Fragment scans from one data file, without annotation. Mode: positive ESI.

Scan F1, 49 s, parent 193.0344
(193.0344, 999) (189.0394, 184)

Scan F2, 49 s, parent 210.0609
(210.0608, 999)

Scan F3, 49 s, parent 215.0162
(215.0161, 999)

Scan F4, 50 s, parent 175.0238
(175.0237, 999)

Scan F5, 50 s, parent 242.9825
(242.9823, 999) (240.9873, 67)

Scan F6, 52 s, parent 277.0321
(277.0321, 999)

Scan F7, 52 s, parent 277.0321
(277.0316, 999) (268.2521, 357) (248.9906, 726) (161.0123, 471) (143.0017, 912)
(124.9912, 952) (118.1125, 365) (89.9552, 360) (56.9655, 486)

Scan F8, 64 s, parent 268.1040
(268.1040, 999)

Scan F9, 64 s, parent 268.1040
(268.1041, 150) (136.0619, 999)

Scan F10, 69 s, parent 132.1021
(132.1021, 999) (128.1072, 13)

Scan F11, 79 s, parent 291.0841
(291.0840, 999)

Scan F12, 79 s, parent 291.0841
(291.0839, 999) (271.0576, 156) (255.9407, 160) (122.9248, 279) (91.1048, 141)
(53.0194, 124)

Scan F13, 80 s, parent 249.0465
(249.0463, 999)

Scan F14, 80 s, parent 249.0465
(249.0455, 722) (221.0511, 92) (189.0246, 725) (177.0247, 113) (173.0299, 244)
(161.0293, 161) (159.0140, 310) (155.0190, 430) (147.0140, 640) (143.0190, 638)
(129.0035, 999) (119.0193, 112) (101.0088, 172) (94.9301, 98)

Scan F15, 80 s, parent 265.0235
(265.0233, 999)

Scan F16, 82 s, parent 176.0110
(176.0109, 999) (175.0088, 116)

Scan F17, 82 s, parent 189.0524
(189.0524, 999)

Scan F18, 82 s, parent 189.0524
(174.8833, 663) (84.0816, 999) (72.0170, 641) (64.0385, 625)

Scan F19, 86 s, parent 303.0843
(303.0843, 999)

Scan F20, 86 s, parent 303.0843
(303.0830, 999) (288.3514, 137) (182.9363, 293) (155.9092, 146) (89.0257, 140)
(74.1058, 179)

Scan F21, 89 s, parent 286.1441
(286.1443, 999)

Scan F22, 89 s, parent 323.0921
(323.0924, 999) (166.5538, 34) (118.8421, 33) (96.8396, 82) (96.8332, 84)
(83.7731, 36) (72.7337, 79) (72.7300, 30) (68.4918, 37) (58.0712, 29)
(54.7367, 31)

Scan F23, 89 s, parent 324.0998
(324.0999, 999) (323.0923, 67)

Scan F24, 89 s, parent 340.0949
(340.0951, 999)

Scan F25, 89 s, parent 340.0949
(340.0949, 999) (120.4670, 40) (96.8366, 45)

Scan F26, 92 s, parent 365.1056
(365.1058, 999)

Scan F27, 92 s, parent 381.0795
(381.0797, 999)

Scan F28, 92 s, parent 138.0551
(138.0551, 999)

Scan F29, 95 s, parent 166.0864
(166.0863, 999)

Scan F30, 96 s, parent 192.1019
(192.1020, 999)

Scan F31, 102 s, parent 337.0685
(337.0685, 999)

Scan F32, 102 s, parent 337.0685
(337.0681, 804) (323.4953, 204) (195.4583, 196) (141.1981, 199) (96.8359, 999)
(76.8933, 173) (75.4387, 182) (72.5880, 584) (64.5807, 183)

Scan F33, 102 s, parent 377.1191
(377.1192, 999)

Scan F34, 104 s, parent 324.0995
(324.0994, 999)

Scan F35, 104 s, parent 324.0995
(324.0988, 999) (246.2839, 76) (112.1234, 79) (93.1032, 68)

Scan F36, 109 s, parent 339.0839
(339.0840, 999)

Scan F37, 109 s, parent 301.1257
(301.1256, 999)

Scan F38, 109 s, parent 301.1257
(301.1255, 999) (297.7165, 13) (139.0384, 15)

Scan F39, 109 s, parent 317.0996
(317.0996, 999)

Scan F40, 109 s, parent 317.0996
(317.0997, 999) (173.1369, 26) (96.8376, 33) (96.8323, 25) (70.6365, 23)
(56.6504, 22) (51.5536, 24)

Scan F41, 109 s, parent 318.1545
(318.1545, 999)

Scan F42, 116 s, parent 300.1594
(300.1595, 999)

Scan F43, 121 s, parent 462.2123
(462.2123, 999)

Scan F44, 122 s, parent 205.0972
(205.0972, 999)

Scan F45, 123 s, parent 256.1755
(256.1754, 999)

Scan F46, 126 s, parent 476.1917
(476.1917, 999)

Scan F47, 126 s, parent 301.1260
(301.1258, 999)

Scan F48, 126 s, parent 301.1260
(301.1256, 999) (159.4270, 12) (96.8369, 22) (90.6772, 15) (89.3372, 13)
(87.4999, 14) (81.2400, 14) (79.5555, 14) (74.1100, 14) (65.3013, 13)
(52.0584, 12)

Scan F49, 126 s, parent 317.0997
(317.0998, 999)

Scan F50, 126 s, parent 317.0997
(317.0998, 999) (315.5902, 36) (277.6075, 38) (151.8392, 40) (126.6129, 40)
(96.8370, 139) (72.9179, 94)

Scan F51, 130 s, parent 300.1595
(300.1595, 999)

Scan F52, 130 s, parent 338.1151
(338.1150, 999)

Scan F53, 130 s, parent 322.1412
(322.1412, 999)

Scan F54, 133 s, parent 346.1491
(346.1492, 999)

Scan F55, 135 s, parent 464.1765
(464.1765, 999)

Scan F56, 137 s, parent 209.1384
(209.1385, 999)

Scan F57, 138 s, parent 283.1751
(283.1751, 999)

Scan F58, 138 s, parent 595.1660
(595.1660, 999)

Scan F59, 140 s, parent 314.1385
(314.1386, 999)

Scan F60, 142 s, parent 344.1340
(344.1341, 999)

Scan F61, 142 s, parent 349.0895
(349.0894, 999)

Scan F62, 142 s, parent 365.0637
(365.0635, 999)

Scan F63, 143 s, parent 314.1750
(314.1751, 999)

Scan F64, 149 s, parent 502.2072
(502.2072, 999)

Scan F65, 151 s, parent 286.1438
(286.1438, 999)

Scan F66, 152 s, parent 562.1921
(562.1921, 999)

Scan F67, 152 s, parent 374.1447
(374.1447, 999)

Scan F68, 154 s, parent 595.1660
(595.1662, 999)

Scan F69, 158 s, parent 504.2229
(504.2231, 999)

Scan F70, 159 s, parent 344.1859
(344.1858, 999)

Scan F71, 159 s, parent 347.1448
(347.1449, 999) (344.1501, 33)

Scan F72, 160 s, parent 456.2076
(456.2078, 999)

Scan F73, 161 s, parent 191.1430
(191.1430, 999)

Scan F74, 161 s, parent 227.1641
(227.1641, 999)

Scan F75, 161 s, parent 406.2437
(406.2436, 999)

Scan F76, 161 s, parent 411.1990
(411.1990, 999)

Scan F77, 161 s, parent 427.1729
(427.1727, 999)

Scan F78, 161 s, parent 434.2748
(434.2748, 999)

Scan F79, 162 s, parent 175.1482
(175.1482, 999)

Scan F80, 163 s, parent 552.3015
(552.3016, 999)

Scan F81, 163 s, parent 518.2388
(518.2389, 999)

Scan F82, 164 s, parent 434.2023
(434.2023, 999)

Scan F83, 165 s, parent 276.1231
(276.1231, 999)

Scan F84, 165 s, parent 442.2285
(442.2284, 999)

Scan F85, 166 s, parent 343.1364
(343.1364, 999) (339.1411, 39)

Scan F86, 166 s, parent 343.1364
(343.1363, 999) (234.2561, 16) (180.8190, 18) (175.0115, 19)

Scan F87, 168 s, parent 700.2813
(700.2814, 999)

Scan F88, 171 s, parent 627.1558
(627.1557, 999)

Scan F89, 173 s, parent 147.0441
(147.0441, 999)

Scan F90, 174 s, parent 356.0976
(356.0976, 999) (355.1014, 40)

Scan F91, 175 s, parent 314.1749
(314.1750, 999)
